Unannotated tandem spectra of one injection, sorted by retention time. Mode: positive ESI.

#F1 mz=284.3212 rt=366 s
m/z (Th) & RelativeIntensity \\
80.926 & 10 \\
98.956 & 8 \\
140.052 & 8 \\
165.036 & 8 \\
202.858 & 9 \\
207.046 & 8 \\
223.086 & 13 \\
243.121 & 9 \\
284.320 & 100 \\

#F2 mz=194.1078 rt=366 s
m/z (Th) & RelativeIntensity \\
98.044 & 7 \\
107.031 & 42 \\
124.076 & 7 \\
135.029 & 100 \\
135.075 & 6 \\
136.074 & 7 \\
139.096 & 6 \\
192.094 & 4 \\

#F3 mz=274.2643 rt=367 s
m/z (Th) & RelativeIntensity \\
88.057 & 7 \\
100.055 & 13 \\
103.060 & 16 \\
106.067 & 34 \\
116.891 & 6 \\
142.946 & 11 \\
214.066 & 10 \\
226.989 & 14 \\
256.256 & 11 \\
260.130 & 7 \\
262.145 & 8 \\
274.265 & 100 \\

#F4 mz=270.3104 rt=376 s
m/z (Th) & RelativeIntensity \\
84.026 & 10 \\
100.056 & 16 \\
102.033 & 16 \\
149.092 & 13 \\
155.052 & 7 \\
186.206 & 5 \\
193.084 & 6 \\
199.035 & 6 \\
270.307 & 100 \\

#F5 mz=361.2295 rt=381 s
m/z (Th) & RelativeIntensity \\
90.957 & 28 \\
95.065 & 5 \\
101.020 & 7 \\
114.929 & 6 \\
142.959 & 4 \\
158.948 & 15 \\
164.058 & 4 \\
178.047 & 6 \\
202.231 & 5 \\
220.174 & 5 \\
358.390 & 6 \\
359.364 & 10 \\
361.228 & 100 \\

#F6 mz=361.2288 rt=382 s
m/z (Th) & RelativeIntensity \\
80.977 & 2 \\
81.053 & 2 \\
90.957 & 20 \\
96.978 & 3 \\
99.100 & 2 \\
114.992 & 2 \\
119.034 & 2 \\
143.998 & 2 \\
158.946 & 6 \\
179.981 & 2 \\
210.063 & 2 \\
226.939 & 3 \\
236.093 & 2 \\
249.101 & 3 \\
289.122 & 2 \\
358.342 & 2 \\
358.792 & 2 \\
361.227 & 100 \\

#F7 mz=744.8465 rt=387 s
m/z (Th) & RelativeIntensity \\
128.936 & 16 \\
152.977 & 10 \\
158.949 & 14 \\
163.020 & 11 \\
174.938 & 13 \\
200.936 & 100 \\
211.131 & 12 \\
226.946 & 40 \\
232.992 & 12 \\
235.080 & 10 \\
254.890 & 9 \\
270.303 & 11 \\
286.071 & 9 \\
336.922 & 33 \\
378.908 & 18 \\
404.907 & 11 \\
475.853 & 11 \\
516.929 & 12 \\

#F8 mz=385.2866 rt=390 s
m/z (Th) & RelativeIntensity \\
128.934 & 6 \\
132.086 & 5 \\
143.090 & 6 \\
149.029 & 12 \\
182.957 & 8 \\
206.976 & 8 \\
207.020 & 7 \\
212.180 & 6 \\
223.053 & 17 \\
224.048 & 6 \\
225.028 & 46 \\
226.035 & 5 \\
281.038 & 8 \\
299.054 & 18 \\
343.127 & 11 \\
383.237 & 7 \\
383.276 & 11 \\
385.288 & 100 \\

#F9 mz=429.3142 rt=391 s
m/z (Th) & RelativeIntensity \\
74.979 & 2 \\
90.957 & 29 \\
158.951 & 22 \\
168.917 & 2 \\
184.872 & 2 \\
226.939 & 8 \\
247.122 & 3 \\
261.013 & 2 \\
267.112 & 2 \\
284.279 & 2 \\
295.052 & 3 \\
311.288 & 3 \\
312.291 & 2 \\
325.321 & 3 \\
332.139 & 2 \\
333.063 & 2 \\
427.303 & 2 \\
429.315 & 100 \\

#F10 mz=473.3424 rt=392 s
m/z (Th) & RelativeIntensity \\
90.954 & 4 \\
164.906 & 5 \\
167.040 & 4 \\
182.881 & 5 \\
200.940 & 25 \\
217.063 & 5 \\
226.937 & 5 \\
269.043 & 6 \\
281.003 & 4 \\
291.186 & 5 \\
305.156 & 4 \\
329.135 & 4 \\
415.310 & 8 \\
471.288 & 4 \\
473.339 & 100 \\

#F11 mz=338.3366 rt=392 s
m/z (Th) & RelativeIntensity \\
83.066 & 75 \\
96.068 & 59 \\
97.046 & 55 \\
97.084 & 74 \\
100.056 & 50 \\
107.067 & 100 \\
111.061 & 92 \\
121.081 & 45 \\
122.083 & 54 \\
123.027 & 49 \\
123.064 & 47 \\
125.077 & 51 \\
153.115 & 86 \\
156.123 & 62 \\
184.160 & 76 \\
200.940 & 87 \\
296.324 & 87 \\
338.340 & 55 \\

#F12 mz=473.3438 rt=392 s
m/z (Th) & RelativeIntensity \\
115.020 & 5 \\
118.957 & 4 \\
132.955 & 6 \\
175.022 & 4 \\
200.941 & 25 \\
226.946 & 8 \\
335.211 & 3 \\
345.207 & 4 \\
413.248 & 5 \\
427.191 & 5 \\
441.196 & 3 \\
471.427 & 5 \\
473.340 & 100 \\

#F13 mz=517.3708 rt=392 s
m/z (Th) & RelativeIntensity \\
89.058 & 7 \\
158.947 & 7 \\
181.126 & 7 \\
184.878 & 10 \\
185.174 & 9 \\
224.225 & 8 \\
240.155 & 9 \\
253.185 & 5 \\
264.921 & 7 \\
320.095 & 7 \\
333.070 & 12 \\
360.007 & 8 \\
395.356 & 7 \\
450.291 & 6 \\
459.327 & 8 \\
461.344 & 9 \\
515.346 & 6 \\
517.364 & 100 \\

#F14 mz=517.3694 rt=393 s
m/z (Th) & RelativeIntensity \\
109.046 & 6 \\
125.038 & 9 \\
128.936 & 21 \\
175.017 & 7 \\
184.874 & 14 \\
226.027 & 5 \\
227.112 & 7 \\
241.229 & 7 \\
242.843 & 6 \\
244.965 & 8 \\
311.196 & 9 \\
315.192 & 8 \\
347.239 & 6 \\
377.233 & 11 \\
385.975 & 5 \\
425.258 & 9 \\
515.352 & 11 \\
517.371 & 100 \\

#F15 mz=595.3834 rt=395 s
m/z (Th) & RelativeIntensity \\
128.943 & 14 \\
156.977 & 13 \\
158.951 & 10 \\
184.874 & 9 \\
185.870 & 11 \\
200.941 & 13 \\
252.868 & 51 \\
293.896 & 11 \\
311.289 & 21 \\
320.857 & 10 \\
321.136 & 11 \\
340.343 & 12 \\
420.894 & 19 \\
425.309 & 9 \\
591.398 & 10 \\
592.386 & 12 \\
593.596 & 12 \\
595.379 & 100 \\

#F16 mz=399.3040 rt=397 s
m/z (Th) & RelativeIntensity \\
128.936 & 5 \\
133.085 & 3 \\
134.093 & 7 \\
151.023 & 7 \\
205.101 & 5 \\
231.197 & 5 \\
242.831 & 4 \\
297.282 & 5 \\
311.289 & 8 \\
326.102 & 3 \\
331.201 & 4 \\
341.219 & 5 \\
397.303 & 8 \\
399.300 & 100 \\

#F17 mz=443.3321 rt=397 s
m/z (Th) & RelativeIntensity \\
81.009 & 5 \\
184.196 & 3 \\
184.875 & 4 \\
185.196 & 4 \\
191.133 & 3 \\
212.221 & 3 \\
224.871 & 4 \\
255.222 & 3 \\
261.150 & 7 \\
301.149 & 3 \\
359.158 & 4 \\
375.250 & 3 \\
394.440 & 4 \\
440.462 & 4 \\
441.089 & 4 \\
441.273 & 3 \\
441.314 & 19 \\
443.333 & 100 \\

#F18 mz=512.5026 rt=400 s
m/z (Th) & RelativeIntensity \\
98.989 & 8 \\
102.069 & 12 \\
125.116 & 5 \\
128.934 & 17 \\
228.227 & 8 \\
256.254 & 100 \\
257.259 & 41 \\
264.142 & 6 \\
267.105 & 7 \\
274.269 & 12 \\
283.254 & 91 \\
284.260 & 19 \\
284.283 & 11 \\
285.268 & 10 \\
311.288 & 10 \\
312.293 & 8 \\
509.358 & 8 \\
512.500 & 53 \\

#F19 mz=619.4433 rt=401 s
m/z (Th) & RelativeIntensity \\
90.956 & 9 \\
184.092 & 8 \\
200.939 & 13 \\
216.923 & 7 \\
226.939 & 8 \\
238.937 & 7 \\
291.943 & 6 \\
310.168 & 6 \\
335.192 & 6 \\
346.880 & 7 \\
352.904 & 8 \\
357.138 & 8 \\
402.988 & 7 \\
476.150 & 9 \\
523.350 & 9 \\
540.005 & 26 \\
549.608 & 9 \\
619.437 & 100 \\

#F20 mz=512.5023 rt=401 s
m/z (Th) & RelativeIntensity \\
88.055 & 11 \\
95.070 & 7 \\
123.061 & 8 \\
128.935 & 11 \\
170.101 & 8 \\
197.061 & 7 \\
228.222 & 13 \\
256.254 & 95 \\
257.257 & 27 \\
262.862 & 8 \\
274.255 & 8 \\
283.254 & 100 \\
284.259 & 17 \\
286.841 & 8 \\
296.182 & 7 \\
311.283 & 11 \\
451.471 & 9 \\
512.497 & 60 \\

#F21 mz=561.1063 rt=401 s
m/z (Th) & RelativeIntensity \\
90.958 & 20 \\
158.949 & 38 \\
174.939 & 20 \\
190.002 & 20 \\
216.914 & 23 \\
250.158 & 21 \\
256.255 & 28 \\
280.863 & 18 \\
323.036 & 39 \\
358.215 & 25 \\
379.318 & 24 \\
389.287 & 19 \\
392.253 & 30 \\
513.250 & 26 \\
516.195 & 20 \\
559.381 & 20 \\
559.418 & 23 \\
561.110 & 100 \\

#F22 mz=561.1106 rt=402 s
m/z (Th) & RelativeIntensity \\
156.931 & 28 \\
174.938 & 30 \\
218.873 & 50 \\
224.870 & 28 \\
252.923 & 30 \\
261.132 & 33 \\
319.213 & 39 \\
360.207 & 31 \\
365.036 & 31 \\
368.822 & 33 \\
422.226 & 34 \\
495.354 & 46 \\
526.830 & 32 \\
558.172 & 32 \\
559.130 & 40 \\
559.389 & 39 \\
559.517 & 48 \\
561.109 & 100 \\

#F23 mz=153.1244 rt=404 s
m/z (Th) & RelativeIntensity \\
79.035 & 5 \\
96.061 & 6 \\
98.064 & 5 \\
107.042 & 5 \\
110.053 & 8 \\
111.074 & 9 \\
112.937 & 4 \\
125.093 & 17 \\
127.071 & 7 \\
137.072 & 5 \\
137.092 & 4 \\
138.097 & 12 \\
153.124 & 100 \\

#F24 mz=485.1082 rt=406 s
m/z (Th) & RelativeIntensity \\
88.056 & 7 \\
90.956 & 16 \\
121.087 & 7 \\
128.938 & 6 \\
153.033 & 9 \\
158.952 & 16 \\
164.923 & 8 \\
200.184 & 17 \\
216.910 & 10 \\
228.221 & 18 \\
242.839 & 6 \\
256.222 & 7 \\
256.255 & 8 \\
283.252 & 31 \\
284.254 & 12 \\
483.329 & 7 \\
483.487 & 12 \\
485.109 & 100 \\

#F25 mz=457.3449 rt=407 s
m/z (Th) & RelativeIntensity \\
83.039 & 7 \\
184.875 & 31 \\
185.877 & 6 \\
230.009 & 6 \\
231.098 & 5 \\
240.218 & 5 \\
248.941 & 5 \\
252.857 & 9 \\
258.241 & 6 \\
391.218 & 5 \\
393.223 & 9 \\
411.997 & 8 \\
430.288 & 6 \\
437.218 & 9 \\
454.427 & 6 \\
455.281 & 8 \\
455.350 & 5 \\
457.346 & 100 \\

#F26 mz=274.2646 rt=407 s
m/z (Th) & RelativeIntensity \\
88.056 & 26 \\
100.058 & 13 \\
106.065 & 5 \\
127.057 & 7 \\
171.067 & 6 \\
217.043 & 5 \\
253.803 & 9 \\
254.239 & 5 \\
256.250 & 7 \\
274.265 & 100 \\

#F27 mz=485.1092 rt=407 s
m/z (Th) & RelativeIntensity \\
88.057 & 2 \\
90.960 & 1 \\
128.935 & 3 \\
149.079 & 1 \\
163.130 & 1 \\
179.089 & 2 \\
209.021 & 1 \\
209.995 & 2 \\
228.220 & 4 \\
256.252 & 2 \\
257.237 & 1 \\
283.037 & 2 \\
283.250 & 3 \\
285.001 & 1 \\
310.905 & 1 \\
311.288 & 2 \\
450.230 & 2 \\
485.110 & 100 \\

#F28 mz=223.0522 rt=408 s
m/z (Th) & RelativeIntensity \\
91.033 & 9 \\
106.941 & 13 \\
170.999 & 17 \\
190.961 & 12 \\
190.987 & 42 \\
191.984 & 9 \\
205.044 & 18 \\
207.023 & 100 \\
208.999 & 45 \\
209.090 & 18 \\
210.980 & 11 \\
221.131 & 14 \\

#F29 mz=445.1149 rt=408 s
m/z (Th) & RelativeIntensity \\
128.937 & 14 \\
184.882 & 6 \\
377.244 & 7 \\
443.331 & 100 \\

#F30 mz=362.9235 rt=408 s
m/z (Th) & RelativeIntensity \\
90.958 & 100 \\
91.035 & 5 \\
97.027 & 4 \\
158.951 & 55 \\
216.114 & 5 \\
226.939 & 14 \\

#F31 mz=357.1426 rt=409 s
m/z (Th) & RelativeIntensity \\
76.986 & 13 \\
79.965 & 12 \\
100.009 & 10 \\
102.995 & 7 \\
119.034 & 28 \\
129.057 & 16 \\
133.052 & 9 \\
143.071 & 7 \\
149.044 & 9 \\
217.152 & 7 \\
224.877 & 7 \\
258.849 & 10 \\
337.325 & 7 \\
338.329 & 6 \\
355.238 & 7 \\
355.275 & 100 \\

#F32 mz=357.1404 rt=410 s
m/z (Th) & RelativeIntensity \\
80.969 & 7 \\
91.034 & 11 \\
103.037 & 10 \\
109.085 & 10 \\
115.022 & 10 \\
133.049 & 5 \\
143.076 & 6 \\
153.998 & 8 \\
155.120 & 11 \\
184.880 & 7 \\
213.155 & 10 \\
232.169 & 9 \\
250.166 & 9 \\
286.991 & 9 \\
355.143 & 10 \\
355.239 & 39 \\
355.279 & 100 \\
357.141 & 40 \\

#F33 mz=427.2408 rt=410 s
m/z (Th) & RelativeIntensity \\
90.958 & 100 \\
95.066 & 7 \\
135.067 & 7 \\
158.949 & 43 \\
168.092 & 5 \\
184.876 & 13 \\
186.881 & 6 \\
226.941 & 12 \\
245.034 & 6 \\
245.139 & 5 \\
273.016 & 6 \\
288.146 & 6 \\
301.133 & 5 \\
315.116 & 15 \\
324.316 & 6 \\
358.145 & 5 \\
380.351 & 7 \\
427.237 & 15 \\

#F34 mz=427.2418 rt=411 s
m/z (Th) & RelativeIntensity \\
90.957 & 100 \\
109.070 & 8 \\
123.025 & 7 \\
149.091 & 9 \\
158.950 & 70 \\
167.088 & 8 \\
175.128 & 8 \\
184.877 & 14 \\
226.940 & 23 \\
274.136 & 8 \\
301.135 & 8 \\
311.284 & 12 \\
311.969 & 8 \\
313.260 & 9 \\
357.146 & 24 \\
360.227 & 8 \\
410.248 & 9 \\
427.241 & 31 \\

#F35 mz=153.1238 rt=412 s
m/z (Th) & RelativeIntensity \\
83.044 & 4 \\
96.060 & 11 \\
109.057 & 3 \\
111.071 & 6 \\
112.084 & 5 \\
125.091 & 12 \\
126.097 & 5 \\
128.053 & 2 \\
134.079 & 3 \\
137.092 & 4 \\
153.123 & 100 \\

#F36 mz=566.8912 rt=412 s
m/z (Th) & RelativeIntensity \\
90.958 & 21 \\
103.076 & 6 \\
120.971 & 8 \\
127.017 & 8 \\
158.949 & 62 \\
159.953 & 9 \\
197.968 & 6 \\
226.864 & 18 \\
226.940 & 100 \\
282.291 & 10 \\
283.257 & 6 \\
284.292 & 20 \\
299.187 & 6 \\
312.318 & 8 \\
314.111 & 6 \\
430.252 & 8 \\
563.392 & 6 \\
564.420 & 6 \\

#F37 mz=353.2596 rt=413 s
m/z (Th) & RelativeIntensity \\
78.960 & 28 \\
80.928 & 33 \\
86.074 & 34 \\
90.958 & 28 \\
101.023 & 100 \\
109.082 & 63 \\
115.037 & 44 \\
123.032 & 34 \\
127.092 & 24 \\
142.927 & 41 \\
147.105 & 27 \\
148.921 & 43 \\
199.111 & 48 \\
201.078 & 24 \\
216.909 & 28 \\
244.061 & 30 \\
295.135 & 33 \\
312.311 & 24 \\

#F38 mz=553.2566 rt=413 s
m/z (Th) & RelativeIntensity \\
83.038 & 4 \\
148.964 & 4 \\
158.950 & 11 \\
190.891 & 4 \\
200.940 & 6 \\
204.109 & 5 \\
221.105 & 4 \\
227.192 & 5 \\
284.256 & 4 \\
334.208 & 4 \\
335.199 & 4 \\
337.182 & 4 \\
419.112 & 4 \\
485.111 & 8 \\
550.618 & 9 \\
551.368 & 7 \\
551.635 & 4 \\
553.258 & 100 \\

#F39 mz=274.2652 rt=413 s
m/z (Th) & RelativeIntensity \\
88.055 & 19 \\
100.056 & 6 \\
102.071 & 5 \\
106.069 & 20 \\
109.083 & 10 \\
188.110 & 4 \\
228.144 & 4 \\
230.238 & 12 \\
232.018 & 6 \\
254.237 & 6 \\
255.204 & 6 \\
256.253 & 25 \\
274.266 & 100 \\

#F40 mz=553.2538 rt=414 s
m/z (Th) & RelativeIntensity \\
90.957 & 6 \\
106.947 & 3 \\
107.069 & 3 \\
200.936 & 3 \\
216.083 & 3 \\
216.909 & 5 \\
226.941 & 3 \\
250.168 & 3 \\
265.074 & 3 \\
283.267 & 3 \\
352.799 & 3 \\
419.189 & 3 \\
433.215 & 3 \\
489.290 & 3 \\
550.626 & 13 \\
551.366 & 3 \\
551.624 & 10 \\
553.256 & 100 \\

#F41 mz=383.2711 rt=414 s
m/z (Th) & RelativeIntensity \\
94.008 & 5 \\
107.066 & 6 \\
136.059 & 4 \\
182.880 & 3 \\
210.062 & 4 \\
270.857 & 3 \\
325.166 & 8 \\
377.357 & 3 \\
381.213 & 3 \\
383.271 & 100 \\

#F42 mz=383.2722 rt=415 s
m/z (Th) & RelativeIntensity \\
90.957 & 8 \\
155.063 & 6 \\
179.049 & 6 \\
185.040 & 5 \\
188.109 & 5 \\
193.104 & 8 \\
213.115 & 7 \\
219.094 & 8 \\
237.095 & 7 \\
247.108 & 6 \\
335.304 & 8 \\
342.125 & 5 \\
347.214 & 5 \\
381.188 & 7 \\
381.267 & 6 \\
381.677 & 5 \\
383.272 & 100 \\

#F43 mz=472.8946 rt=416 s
m/z (Th) & RelativeIntensity \\
90.956 & 9 \\
158.950 & 18 \\
192.983 & 9 \\
200.941 & 79 \\
201.942 & 5 \\
207.943 & 6 \\
223.081 & 6 \\
241.214 & 5 \\
312.196 & 6 \\
326.960 & 4 \\
360.321 & 9 \\
402.228 & 6 \\
409.185 & 7 \\
413.332 & 6 \\
415.313 & 10 \\
417.292 & 5 \\
439.302 & 5 \\
471.324 & 100 \\

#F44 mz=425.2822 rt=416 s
m/z (Th) & RelativeIntensity \\
90.961 & 18 \\
128.931 & 25 \\
157.186 & 35 \\
163.134 & 25 \\
189.004 & 32 \\
200.089 & 19 \\
240.919 & 19 \\
279.152 & 21 \\
301.133 & 45 \\
315.119 & 16 \\
317.127 & 19 \\
339.175 & 20 \\
349.149 & 24 \\
358.150 & 19 \\
385.178 & 25 \\
423.188 & 18 \\
423.236 & 29 \\
425.285 & 100 \\

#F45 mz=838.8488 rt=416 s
m/z (Th) & RelativeIntensity \\
90.960 & 7 \\
121.011 & 4 \\
158.949 & 9 \\
200.941 & 11 \\
226.941 & 100 \\
227.943 & 7 \\
362.918 & 54 \\
430.834 & 4 \\
430.908 & 34 \\
432.912 & 4 \\
497.301 & 5 \\
498.907 & 8 \\
582.876 & 5 \\

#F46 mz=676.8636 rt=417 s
m/z (Th) & RelativeIntensity \\
200.940 & 100 \\
202.942 & 5 \\
226.939 & 5 \\
336.924 & 25 \\
404.922 & 5 \\

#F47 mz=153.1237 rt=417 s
m/z (Th) & RelativeIntensity \\
79.034 & 2 \\
83.037 & 3 \\
91.034 & 3 \\
94.046 & 2 \\
96.063 & 6 \\
98.066 & 10 \\
108.028 & 3 \\
109.058 & 3 \\
111.075 & 7 \\
112.077 & 2 \\
125.056 & 2 \\
125.090 & 18 \\
134.076 & 2 \\
137.055 & 3 \\
138.088 & 3 \\
151.106 & 2 \\
153.124 & 100 \\

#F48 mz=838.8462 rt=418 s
m/z (Th) & RelativeIntensity \\
158.953 & 9 \\
200.937 & 6 \\
226.941 & 100 \\
232.896 & 4 \\
362.919 & 34 \\
430.909 & 22 \\
498.904 & 7 \\

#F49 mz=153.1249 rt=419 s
m/z (Th) & RelativeIntensity \\
79.032 & 2 \\
84.054 & 3 \\
96.061 & 10 \\
97.063 & 3 \\
98.065 & 2 \\
99.074 & 3 \\
109.059 & 3 \\
111.073 & 5 \\
112.080 & 2 \\
120.067 & 5 \\
123.069 & 2 \\
125.088 & 16 \\
136.094 & 3 \\
137.092 & 3 \\
153.124 & 100 \\

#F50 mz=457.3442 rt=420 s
m/z (Th) & RelativeIntensity \\
88.058 & 4 \\
90.958 & 5 \\
104.044 & 5 \\
119.066 & 5 \\
135.071 & 5 \\
164.921 & 6 \\
182.885 & 5 \\
184.871 & 6 \\
185.877 & 4 \\
201.193 & 5 \\
241.226 & 5 \\
252.855 & 6 \\
316.149 & 4 \\
319.080 & 6 \\
329.286 & 5 \\
455.274 & 17 \\
455.331 & 17 \\
457.347 & 100 \\

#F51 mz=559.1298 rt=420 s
m/z (Th) & RelativeIntensity \\
80.929 & 7 \\
90.958 & 18 \\
128.936 & 5 \\
158.951 & 10 \\
184.879 & 7 \\
216.933 & 8 \\
272.913 & 6 \\
283.249 & 7 \\
283.266 & 8 \\
284.259 & 5 \\
284.806 & 6 \\
288.154 & 8 \\
311.293 & 7 \\
313.297 & 5 \\
357.140 & 9 \\
427.292 & 6 \\
557.430 & 8 \\
559.132 & 100 \\

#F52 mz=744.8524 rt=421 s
m/z (Th) & RelativeIntensity \\
90.958 & 8 \\
158.953 & 5 \\
200.940 & 100 \\
226.942 & 15 \\
336.922 & 41 \\
404.914 & 14 \\
405.913 & 4 \\
472.828 & 5 \\
472.896 & 4 \\

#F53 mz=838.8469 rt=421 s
m/z (Th) & RelativeIntensity \\
158.950 & 23 \\
200.944 & 5 \\
226.939 & 100 \\
227.945 & 12 \\
294.930 & 20 \\
362.921 & 56 \\
363.928 & 10 \\
430.836 & 4 \\
430.908 & 55 \\
446.898 & 7 \\
498.899 & 10 \\
566.887 & 6 \\

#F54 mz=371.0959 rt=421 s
m/z (Th) & RelativeIntensity \\
91.038 & 9 \\
149.030 & 21 \\
167.044 & 21 \\
184.872 & 13 \\
189.000 & 7 \\
266.991 & 63 \\
268.977 & 14 \\
269.973 & 8 \\
281.041 & 32 \\
285.000 & 100 \\
286.003 & 11 \\
299.051 & 19 \\
300.046 & 11 \\
301.055 & 12 \\
301.208 & 14 \\
355.064 & 16 \\
368.412 & 11 \\
369.293 & 30 \\

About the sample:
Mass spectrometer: maXis
Study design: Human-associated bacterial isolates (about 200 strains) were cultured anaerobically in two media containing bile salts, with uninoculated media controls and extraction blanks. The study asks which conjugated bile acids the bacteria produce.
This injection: run type: blank; method: polar C18 reverse phase, positive ESI, maXis Q-ToF
Dataset: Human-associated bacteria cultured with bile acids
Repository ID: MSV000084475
